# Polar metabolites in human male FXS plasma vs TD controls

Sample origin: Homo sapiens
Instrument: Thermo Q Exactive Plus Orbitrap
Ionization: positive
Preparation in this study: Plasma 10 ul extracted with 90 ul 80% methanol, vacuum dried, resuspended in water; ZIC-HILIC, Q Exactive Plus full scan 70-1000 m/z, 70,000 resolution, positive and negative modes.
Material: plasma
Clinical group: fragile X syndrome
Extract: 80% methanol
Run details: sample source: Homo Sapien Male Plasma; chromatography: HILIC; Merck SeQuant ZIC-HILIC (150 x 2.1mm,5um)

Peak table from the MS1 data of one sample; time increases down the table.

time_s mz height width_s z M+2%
401 220.093 1.3e5 10 - -
401 151.061 1.2e5 14 - -
401 810.598 1.2e5 23 - -
401 192.138 1.2e5 53 - -
401 161.128 1.1e5 57 - -
401 213.094 1.1e5 46 - -
401 311.021 9.0e4 17 - -
401 315.206 7.0e4 14 - -
401 219.018 6.6e4 7 - -
402 138.052 4.2e5 11 - -
402 176.128 3.9e5 13 - -
402 310.107 2.9e5 7 - -
402 98.060 2.7e5 16 - -
402 283.132 2.1e5 13 - -
402 198.112 1.9e5 9 - -
402 71.063 1.8e5 10 - -
402 155.154 1.4e5 21 - -
402 146.092 1.2e5 16 - -
402 390.148 1.2e5 10 - -
402 88.095 1.2e5 51 - -
402 185.165 1.1e5 39 - -
402 140.126 1.0e5 63 - -
402 215.139 8.9e4 24 - -
402 202.108 8.5e4 14 - -
402 222.123 7.9e4 56 - -
402 116.681 7.3e4 10 - -
402 292.186 7.2e4 16 - -
404 110.060 2.5e5 121 - -
404 180.102 2.2e5 20 - -
404 327.158 2.1e5 16 - -
404 198.123 1.8e5 64 - -
404 163.086 1.7e5 14 - -
404 162.091 1.2e5 9 - -
404 239.160 1.1e5 56 - -
404 183.160 1.1e5 30 - -
404 191.081 1.1e5 64 - -
404 104.120 1.1e5 11 - -
404 138.055 1.0e5 28 - -
404 216.084 9.9e4 21 - -
404 115.465 8.8e4 6 - -
405 116.061 4.0e5 16 - -
405 212.139 2.5e5 31 - -
405 268.186 1.5e5 41 - -
405 120.084 1.5e5 14 - -
405 94.065 1.2e5 71 - -
405 127.106 1.2e5 66 - -
405 434.176 1.1e5 9 - -
405 216.123 1.1e5 39 - -
405 335.091 9.6e4 9 - -
405 160.076 8.3e4 17 - -
405 341.111 6.1e4 10 - -
406 118.078 4.0e5 7 - -
406 116.062 4.0e5 19 - -
406 171.089 2.6e5 13 - -
406 171.074 2.2e5 11 - -
406 247.106 1.2e5 70 - -
406 450.154 1.0e5 10 - -
406 445.164 9.9e4 10 - -
406 456.158 9.4e4 7 - -
406 124.041 9.1e4 67 - -
406 164.128 7.2e4 14 - -
408 116.084 3.5e5 13 - -
408 95.049 3.3e5 16 - -
408 211.105 2.2e5 13 - -
408 96.068 1.4e5 13 - -
408 158.092 9.5e4 11 - -
408 164.070 8.6e4 13 - -
408 282.202 8.0e4 14 - -
408 253.147 7.0e4 16 - -
409 172.133 2.9e5 17 - -
409 225.144 1.9e5 17 - -
409 91.095 9.9e4 16 - -
409 234.123 8.4e4 13 - -
409 297.195 5.8e4 11 - -
411 152.070 1.5e5 31 - -
411 521.511 1.4e5 10 - -
411 168.077 9.7e4 69 - -
411 152.082 9.1e4 11 - -
411 223.107 7.5e4 11 - -
411 103.123 7.0e4 16 - -
411 122.096 6.7e4 11 - -
412 118.065 2.6e5 16 - -
412 302.159 1.4e5 16 - -
412 164.092 1.0e5 13 - -
412 365.105 8.8e4 11 - -
412 260.058 8.1e4 11 - -
412 89.071 7.9e4 29 - -
412 381.079 7.2e4 13 - -
414 290.159 2.7e5 17 - -
414 121.065 2.3e5 23 - -
414 132.149 2.0e5 61 - -
414 219.134 1.8e5 13 - -
414 180.113 1.7e5 67 - -
414 122.071 1.2e5 14 - -
414 156.149 1.0e5 11 - -
414 132.121 8.9e4 13 - -
414 212.106 8.8e4 10 - -
414 239.248 7.2e4 13 - -
414 225.123 5.4e4 9 - -
415 89.108 1.9e5 19 - -
415 161.092 1.1e5 10 - -
415 131.162 1.1e5 11 - -
415 129.139 7.0e4 14 - -
415 117.139 5.6e4 10 - -
416 112.076 7.2e4 14 - -
416 204.087 7.1e4 7 - -
418 85.076 3.6e5 130 - -
418 161.165 2.6e5 58 - -
418 201.123 2.6e5 31 - -
418 230.150 2.1e5 20 - -
418 271.077 1.6e5 11 - -
418 179.117 1.5e5 6 - -
418 279.100 1.3e5 10 - -
418 168.113 1.2e5 17 - -
418 138.091 1.2e5 13 - -
418 182.092 1.1e5 16 - -
418 428.275 9.5e4 14 - -
418 276.144 8.5e4 7 - -
418 160.108 6.9e4 6 - -
418 788.610 6.5e4 10 - -
419 191.186 1.8e5 54 - -
419 294.202 1.5e5 38 - -
419 130.050 1.3e5 11 - -
421 141.051 9.5e4 13 - -
422 97.992 4.1e5 46 - -
422 162.085 2.9e5 6 - -
422 128.953 1.4e5 13 - -
422 142.105 1.2e5 30 - -
423 164.067 2.6e5 90 - -
423 153.102 1.9e5 81 - -
423 99.056 1.8e5 37 - -
425 85.029 2.6e5 9 - -
425 149.128 1.7e5 38 - -
425 119.118 1.6e5 13 - -
425 161.113 1.5e5 14 - -
425 130.106 1.4e5 21 - -
426 200.068 3.2e5 11 - -
426 125.038 1.9e5 16 - -
426 279.191 1.7e5 17 - -
426 403.009 1.5e5 13 - -
428 323.217 3.2e5 13 - -
428 210.196 2.2e5 148 - -
428 178.119 1.1e5 10 - -
429 212.999 4.2e5 14 - -
429 162.083 4.0e5 9 - -
429 162.151 2.5e5 11 - -
429 87.044 1.7e5 18 - -
429 124.041 1.6e5 20 - -
429 400.059 1.5e5 10 - -
429 101.071 1.3e5 97 - -
429 131.162 1.2e5 16 - -
431 184.180 2.7e5 21 - -
431 112.076 2.0e5 16 - -
431 244.129 1.5e5 10 - -
431 273.058 1.3e5 11 - -
432 416.373 1.5e5 31 - -
432 122.071 1.4e5 26 - -
432 253.118 1.4e5 10 - -
433 169.035 3.4e5 10 - -
433 195.105 2.3e5 73 - -
433 149.026 1.5e5 14 - -
433 255.154 1.2e5 9 - -
433 279.159 1.1e5 44 - -
433 156.042 9.9e4 11 - -
433 134.117 8.5e4 34 - -
435 241.129 2.4e5 10 - -
435 178.107 1.4e5 11 - -
435 151.096 1.2e5 11 - -
435 156.102 1.2e5 11 - -
435 316.189 1.1e5 16 - -
435 79.042 1.1e5 40 - -
435 146.165 9.1e4 11 - -
436 428.275 2.0e5 14 - -
436 247.128 1.6e5 10 - -
436 339.264 5.5e4 9 - -
438 190.107 2.2e5 43 - -
438 228.232 1.1e5 73 - -
438 264.191 9.6e4 11 - -
438 205.097 5.8e4 23 - -
438 226.107 5.7e4 9 - -
439 284.196 2.1e5 16 - -
439 301.139 1.3e5 9 - -
439 118.082 1.3e5 7 - -
439 210.112 1.0e5 30 - -
439 87.100 8.6e4 30 - -
439 146.128 7.5e4 6 - -
439 234.133 7.3e4 24 - -
439 87.056 6.7e4 29 - -
439 112.039 6.4e4 19 - -
439 124.041 6.3e4 7 - -
439 91.095 5.5e4 19 - -
441 222.112 1.4e5 23 - -
441 126.895 1.0e5 13 - -
441 191.186 9.7e4 11 - -
441 313.175 8.5e4 20 - -
441 192.086 8.2e4 16 - -
441 177.095 6.1e4 16 - -
442 212.084 2.7e5 14 - -
442 137.059 1.5e5 46 - -
442 277.089 1.3e5 11 - -
442 152.070 1.3e5 31 - -
442 198.079 1.1e5 11 - -
442 124.897 9.1e4 13 - -
442 365.206 8.1e4 26 - -
442 143.118 7.3e4 14 - -
442 152.082 5.4e4 10 - -
442 203.052 4.4e4 9 - -
443 300.165 2.6e5 10 - -
443 127.050 1.9e5 11 - -
443 185.056 1.2e5 9 - -
443 759.571 1.1e5 36 - -
443 203.102 1.0e5 24 - -
443 161.096 8.1e4 26 - -
443 142.050 7.9e4 27 - -
443 212.079 7.5e4 13 - -
445 239.106 3.2e5 20 - -
445 215.094 1.4e5 20 - -
445 220.133 8.8e4 30 - -
445 182.033 8.0e4 23 - -
445 180.102 7.3e4 26 - -
445 255.107 5.8e4 6 - -
446 239.139 4.2e5 33 - -
446 213.094 1.9e5 19 - -
446 222.116 1.1e5 29 - -
446 117.066 7.3e4 16 - -
446 122.077 6.8e4 21 - -
446 115.957 6.6e4 10 - -
446 198.112 4.5e4 9 - -
448 249.108 2.9e5 13 - -
448 147.076 1.1e5 27 - -
449 203.139 3.4e5 20 - -
449 212.084 2.6e5 17 - -
449 198.010 2.4e5 19 - -
449 142.123 6.7e4 16 - -
449 160.061 6.6e4 24 - -
449 283.049 6.1e4 7 - -
449 150.128 3.9e4 7 - -
451 156.984 4.1e5 17 - -
451 713.066 2.5e5 9 - -
451 338.050 2.5e5 7 - -
451 715.062 2.2e5 7 - -
451 446.053 2.1e5 7 - -
451 711.068 2.0e5 7 - -
451 340.047 1.9e5 9 - -
451 444.056 1.6e5 7 - -
451 177.043 1.5e5 9 - -
451 285.047 1.3e5 7 - -
451 499.056 1.3e5 9 - -
451 164.091 1.3e5 24 - -
451 501.053 1.3e5 7 - -
451 709.071 1.2e5 6 - -
451 448.050 1.2e5 9 - -
451 179.040 1.1e5 7 - -
451 497.059 1.1e5 7 - -
451 717.059 9.4e4 7 - -
451 342.043 7.4e4 6 - -
451 186.076 7.0e4 23 - -
451 184.073 6.9e4 20 - -
451 442.059 5.9e4 6 - -
451 152.983 5.0e4 7 - -
452 91.055 2.5e5 27 - -
452 212.086 1.9e5 14 - -
452 153.066 1.6e5 24 - -
452 158.981 1.2e5 16 - -
452 200.007 1.1e5 14 - -
452 119.049 1.0e5 16 - -
452 129.055 9.8e4 11 - -
452 114.078 7.6e4 26 - -
452 383.217 7.4e4 19 - -
452 131.081 7.1e4 33 - -
452 240.142 6.9e4 19 - -
452 161.071 5.6e4 7 - -
453 180.087 1.6e5 47 - -
453 167.081 1.5e5 43 - -
453 274.091 1.4e5 16 - -
453 171.076 1.1e5 29 - -
453 152.057 1.0e5 29 - -
453 188.092 7.4e4 20 - -
453 82.945 5.9e4 11 - -
453 174.994 4.1e4 10 - -
455 252.107 4.2e5 10 - -
455 188.103 3.5e5 13 - -
455 137.046 3.0e5 20 - -
455 150.077 2.3e5 43 - -
455 248.112 2.3e5 11 - -
455 282.118 2.1e5 14 - -
455 234.108 1.9e5 10 - -
455 269.100 1.4e5 85 - -
455 234.097 1.2e5 10 - -
455 176.128 9.8e4 11 - -
455 479.191 9.1e4 9 - -
455 159.157 7.0e4 13 - -
455 154.050 6.1e4 11 - -
455 150.112 6.0e4 19 - -
455 178.072 5.8e4 17 - -
455 122.096 5.7e4 20 - -
455 268.118 5.2e4 9 - -
455 157.061 5.2e4 16 - -
456 204.086 1.2e5 30 - -
456 118.083 1.2e5 17 - -
456 112.051 1.1e5 37 - -
456 199.108 9.9e4 36 - -
456 249.144 9.0e4 27 - -
456 173.128 7.1e4 33 - -
456 237.196 6.8e4 24 - -
456 167.093 5.0e4 13 - -
458 194.084 4.2e5 37 - -
458 520.508 2.0e5 24 1 -
458 165.102 1.8e5 73 - -
458 118.082 1.7e5 29 - -
458 151.061 8.9e4 30 - -
458 185.165 8.4e4 31 - -
458 127.058 5.5e4 17 - -
458 257.113 5.0e4 14 - -
459 169.097 1.7e5 74 - -
459 80.948 1.6e5 26 - -
459 118.091 1.4e5 19 - -
459 155.118 1.4e5 54 - -
459 310.114 1.3e5 31 - -
459 247.140 1.1e5 9 - -
459 209.092 8.9e4 20 - -
459 168.149 8.7e4 33 - -
459 292.035 8.4e4 9 - -
459 195.076 5.5e4 14 - -
459 179.081 5.4e4 10 - -
461 316.189 1.3e5 14 - -
461 213.159 7.6e4 34 - -
461 225.123 6.9e4 27 - -
461 197.092 6.8e4 20 - -
461 128.082 6.8e4 33 - -
461 293.134 5.3e4 6 - -
462 787.603 1.4e5 37 - -
462 351.158 1.3e5 11 - -
462 141.051 8.9e4 20 - -
462 130.097 7.9e4 10 - -
463 286.139 2.5e5 14 - -
463 416.373 1.4e5 21 - -
463 167.118 9.8e4 39 - -
463 281.029 9.4e4 9 - -
463 156.149 7.6e4 17 - -
463 114.128 6.6e4 14 - -
465 101.108 2.7e5 83 - -
465 123.092 1.2e5 41 - -
465 156.063 1.0e5 10 - -
466 158.129 3.5e5 44 - -
466 110.067 2.2e5 10 - -
466 183.113 2.1e5 53 - -
466 214.067 1.5e5 6 - -
466 198.043 1.4e5 10 - -
466 241.154 1.3e5 41 - -
466 118.090 1.1e5 23 - -
466 180.113 1.0e5 37 - -
466 228.134 8.1e4 14 - -
468 318.129 3.0e5 14 - -
468 124.079 2.3e5 13 - -
468 234.054 1.7e5 11 - -
468 209.149 1.4e5 7 - -
468 230.140 1.3e5 56 - -
468 106.099 8.5e4 14 - -
469 200.040 3.3e5 10 - -
469 82.053 2.9e5 14 - -
469 212.103 2.5e5 13 - -
469 89.108 2.5e5 41 - -
469 218.128 1.8e5 24 - -
469 267.155 1.6e5 16 - -
469 202.107 1.6e5 20 - -
469 252.048 1.4e5 14 - -
469 212.118 1.2e5 41 - -
469 184.097 1.1e5 17 - -
469 197.128 1.1e5 29 - -
469 184.108 1.0e5 39 - -
469 186.196 9.0e4 27 - -
469 704.576 8.1e4 37 - -
471 231.134 3.5e5 21 - -
471 148.087 3.3e5 18 - -
471 136.087 2.8e5 18 - -
471 84.045 2.7e5 13 - -
471 194.033 2.5e5 10 - -
471 184.079 2.4e5 13 - -
471 198.087 2.0e5 11 - -
471 166.086 1.9e5 23 - -
471 161.093 1.7e5 11 - -
471 164.029 1.6e5 13 - -
471 118.134 1.2e5 40 - -
471 150.102 1.2e5 23 - -
471 339.373 9.9e4 17 - -
471 297.005 9.0e4 10 - -
471 129.139 8.9e4 16 - -
471 248.233 8.2e4 26 - -
472 134.071 3.2e5 17 - -
472 182.092 2.7e5 20 - -
472 156.113 1.4e5 66 - -
472 156.139 1.3e5 11 - -
472 239.160 1.3e5 19 - -
472 198.123 1.1e5 43 - -
472 312.212 7.3e4 14 - -
473 255.155 2.9e5 37 - -
473 882.464 2.9e5 10 - -
473 178.097 2.8e5 18 - -
473 166.134 2.0e5 33 - -
